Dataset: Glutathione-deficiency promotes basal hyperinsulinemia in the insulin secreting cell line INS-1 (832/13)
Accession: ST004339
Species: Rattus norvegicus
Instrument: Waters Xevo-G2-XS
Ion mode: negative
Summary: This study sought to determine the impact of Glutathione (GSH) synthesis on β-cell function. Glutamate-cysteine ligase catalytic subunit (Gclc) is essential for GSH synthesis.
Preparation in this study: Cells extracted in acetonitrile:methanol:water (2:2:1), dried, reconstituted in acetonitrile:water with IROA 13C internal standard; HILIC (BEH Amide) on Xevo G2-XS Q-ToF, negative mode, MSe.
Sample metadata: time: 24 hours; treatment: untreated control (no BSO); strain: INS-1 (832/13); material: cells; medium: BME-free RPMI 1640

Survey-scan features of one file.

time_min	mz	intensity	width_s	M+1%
4.22	289.131	2.1e4	2	-
4.22	189.066	5.9e3	4	-
4.23	237.056	7.7e3	7	-
4.23	414.246	1.7e4	3	31
4.23	317.148	7.4e3	2	-
4.24	333.122	5.9e4	2	14
4.24	231.038	5.1e3	2	-
4.24	130.350	7.1e4	5	-
4.24	130.843	3.0e4	3	-
4.24	136.107	2.0e4	5	-
4.24	198.074	1.5e4	3	-
4.24	204.020	1.4e4	4	9
4.24	135.103	6.3e3	4	-
4.24	583.296	6.1e3	3	40
4.25	343.170	9.9e3	5	-
4.25	272.099	7.8e3	6	-
4.25	452.214	5.2e3	3	24
4.26	299.456	7.2e4	3	27
4.26	305.159	2.9e4	3	10
4.26	621.264	1.4e4	2	28
4.26	304.155	7.0e3	3	-
4.26	790.316	6.8e3	2	36
4.26	536.177	6.0e3	3	-
4.26	542.122	5.9e3	3	-
4.26	468.189	7.6e4	3	16
4.26	721.201	5.3e4	2	25
4.26	975.345	3.1e4	2	38
4.26	890.253	2.1e4	2	32
4.26	1073.319	1.4e4	2	46
4.26	1144.392	1.0e4	2	42
4.26	1059.308	9.3e3	2	-
4.26	637.495	7.6e3	1	-
4.26	643.259	6.1e3	2	-
4.26	719.243	5.4e3	3	32
4.27	904.268	3.3e4	2	32
4.27	636.112	1.5e4	3	26
4.27	1002.248	1.0e4	2	-
4.27	988.234	9.4e3	2	40
4.27	550.190	7.0e3	3	-
4.27	805.165	6.2e3	2	-
4.27	650.129	4.5e4	2	21
4.27	833.195	2.0e4	2	33
4.27	467.060	1.9e4	3	19
4.27	819.178	1.8e4	3	30
4.27	383.098	1.4e4	3	16
4.27	917.156	8.4e3	2	37
4.27	734.091	7.3e3	2	-
4.28	481.076	7.6e4	3	13
4.28	664.143	5.9e4	2	19
4.28	579.053	5.0e4	3	15
4.28	397.114	2.3e4	3	15
4.28	762.120	1.7e4	2	26
4.28	748.105	1.7e4	2	24
4.28	565.037	1.6e4	3	-
4.28	846.085	9.8e3	2	-
4.28	663.015	8.3e3	3	22
4.28	580.052	7.9e3	3	-
4.28	931.168	7.5e3	2	33
4.28	760.991	6.4e3	3	-
4.29	593.068	6.4e4	3	17
4.29	691.046	1.8e4	3	23
4.29	677.031	1.8e4	3	21
4.29	395.986	1.6e4	4	-
4.29	775.010	1.1e4	3	-
4.29	789.025	1.0e4	3	25
4.29	228.339	8.0e3	3	-
4.29	860.100	7.4e3	2	32
4.29	777.003	5.4e3	3	-
4.29	312.025	1.7e4	4	13
4.29	1010.901	5.4e3	3	35
4.30	387.154	2.3e4	3	15
4.30	743.869	6.5e3	4	-
4.30	410.002	6.9e4	4	10
4.30	493.962	1.5e4	4	-
4.30	939.826	9.2e3	4	-
4.30	841.849	6.9e3	4	-
4.30	757.887	6.9e3	4	-
4.30	925.808	6.3e3	3	-
4.31	507.979	5.7e4	5	12
4.31	326.041	4.4e4	5	10
4.31	605.956	2.4e4	5	16
4.31	703.934	1.9e4	5	16
4.31	689.919	8.1e3	5	-
4.31	591.940	7.8e3	5	-
4.31	1037.804	5.7e3	4	-
4.32	953.840	7.8e3	5	31
4.32	855.863	6.1e3	4	-
4.32	801.916	8.2e3	5	-
4.33	658.780	7.6e3	9	-
4.33	302.064	8.1e3	4	-
4.33	858.730	5.4e3	8	-
4.34	619.972	3.5e4	6	15
4.34	316.080	3.4e4	5	-
4.34	717.949	2.8e4	5	17
4.34	672.797	2.5e4	8	12
4.34	128.958	1.2e4	9	-
4.34	756.758	1.2e4	8	-
4.34	815.928	1.0e4	6	24
4.34	426.878	8.1e3	7	-
4.34	414.057	6.8e3	5	-
